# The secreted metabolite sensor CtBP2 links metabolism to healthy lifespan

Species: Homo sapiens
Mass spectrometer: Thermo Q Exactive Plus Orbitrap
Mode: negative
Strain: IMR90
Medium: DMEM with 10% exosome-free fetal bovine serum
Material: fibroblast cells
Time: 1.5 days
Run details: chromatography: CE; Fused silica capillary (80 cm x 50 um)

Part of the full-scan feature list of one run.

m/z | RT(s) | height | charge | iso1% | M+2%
239.982 | 188 | 8.9e3 | 1 | 27 | -
259.016 | 188 | 8.1e3 | - | - | -
358.927 | 188 | 7.0e3 | 1 | 37 | 26
294.982 | 188 | 6.7e3 | - | - | -
260.963 | 188 | 6.3e3 | - | - | -
283.028 | 188 | 4.9e3 | - | - | -
238.981 | 188 | 7.7e4 | 1 | 4 | 17
178.960 | 188 | 5.3e4 | 1 | 3 | 16
320.971 | 188 | 1.9e4 | 1 | 35 | 34
278.961 | 188 | 9.4e3 | 1 | 30 | 21
315.042 | 188 | 5.4e3 | - | - | -
276.937 | 189 | 2.6e4 | - | - | -
258.926 | 189 | 2.1e4 | 1 | 13 | -
214.927 | 189 | 1.3e4 | - | - | -
161.012 | 189 | 1.3e4 | - | - | -
152.971 | 189 | 1.1e4 | - | - | -
316.890 | 189 | 5.3e3 | - | - | -
117.004 | 189 | 2.1e4 | 1 | 12 | 14
194.982 | 189 | 1.6e4 | - | - | -
234.926 | 189 | 1.1e4 | - | - | -
203.029 | 189 | 1.1e4 | - | - | -
131.020 | 189 | 1.1e4 | 1 | 18 | 21
274.906 | 189 | 9.5e3 | - | - | -
372.883 | 189 | 6.1e3 | 1 | 27 | 26
434.839 | 190 | 7.3e3 | 1 | 31 | -
194.940 | 190 | 6.4e3 | - | - | -
196.970 | 190 | 6.3e3 | - | - | -
336.875 | 190 | 6.3e3 | - | - | -
120.955 | 190 | 4.9e3 | - | - | -
202.027 | 191 | 6.0e4 | 1 | 2 | -
202.029 | 191 | 3.2e4 | 1 | 4 | -
174.947 | 191 | 2.4e4 | - | - | -
150.965 | 191 | 7.6e3 | - | - | -
532.816 | 191 | 5.4e3 | 1 | 27 | 27
198.905 | 191 | 2.9e4 | 1 | 14 | 16
141.017 | 192 | 4.3e4 | - | - | -
314.893 | 192 | 3.0e4 | 1 | 14 | -
412.869 | 192 | 2.0e4 | - | - | -
216.916 | 192 | 1.4e4 | - | - | -
296.882 | 192 | 7.0e3 | - | - | -
233.033 | 193 | 5.2e4 | - | - | -
108.996 | 194 | 2.8e4 | - | - | -
434.851 | 195 | 5.8e3 | - | - | -
176.936 | 196 | 2.3e4 | - | - | -
75.562 | 196 | 1.7e4 | - | - | -
238.981 | 196 | 2.5e4 | - | - | -
532.828 | 197 | 5.4e3 | - | - | -
108.996 | 197 | 3.4e4 | - | - | -
76.970 | 198 | 1.5e4 | - | - | -
510.846 | 198 | 1.3e4 | - | - | -
141.017 | 198 | 3.1e4 | - | - | -
94.981 | 199 | 4.0e4 | - | - | -
176.936 | 199 | 3.0e4 | - | - | -
178.973 | 200 | 7.9e3 | - | - | -
96.960 | 200 | 6.3e3 | - | - | -
608.823 | 200 | 7.3e3 | - | - | -
76.970 | 203 | 1.5e4 | - | - | -
94.981 | 203 | 3.8e4 | - | - | -
428.856 | 203 | 5.0e3 | - | - | -
409.145 | 203 | 4.8e3 | - | - | -
216.928 | 204 | 1.8e4 | - | - | -
174.947 | 204 | 3.7e4 | - | - | -
108.996 | 204 | 3.6e4 | - | - | -
75.562 | 205 | 1.8e4 | - | - | -
98.974 | 205 | 7.4e3 | - | - | -
80.963 | 205 | 4.8e3 | - | - | -
94.981 | 205 | 4.2e4 | - | - | -
176.936 | 205 | 3.4e4 | - | - | -
314.905 | 206 | 1.1e4 | - | - | -
73.029 | 207 | 1.0e4 | - | - | -
76.970 | 208 | 1.4e4 | - | - | -
75.562 | 209 | 1.7e4 | - | - | -
108.996 | 210 | 3.1e4 | - | - | -
98.974 | 214 | 6.7e3 | - | - | -
108.996 | 214 | 3.6e4 | - | - | -
76.970 | 214 | 1.7e4 | - | - | -
236.903 | 214 | 1.2e4 | - | - | -
510.859 | 214 | 7.8e3 | - | - | -
488.877 | 215 | 2.5e4 | - | - | -
512.822 | 215 | 1.9e4 | 1 | 8 | -
352.890 | 215 | 5.6e3 | - | - | -
608.836 | 215 | 5.6e3 | - | - | -
390.900 | 216 | 5.3e4 | - | - | -
412.882 | 216 | 1.1e4 | - | - | -
610.799 | 216 | 1.9e4 | - | - | -
334.879 | 216 | 1.4e4 | 1 | 8 | -
432.856 | 216 | 8.1e3 | - | - | -
414.846 | 216 | 5.8e3 | - | - | -
292.923 | 217 | 1.2e5 | - | - | -
174.947 | 217 | 3.9e4 | - | - | -
586.854 | 217 | 1.2e4 | - | - | -
254.913 | 217 | 7.0e3 | - | - | -
243.075 | 219 | 1.7e5 | 1 | 6 | -
291.204 | 219 | 5.8e4 | - | - | -
241.086 | 219 | 3.8e4 | - | - | -
265.057 | 219 | 2.4e4 | - | - | -
146.095 | 219 | 1.2e4 | - | - | -
281.031 | 219 | 6.7e3 | - | - | -
159.114 | 220 | 1.0e5 | 1 | 9 | -
257.091 | 220 | 8.8e3 | - | - | -
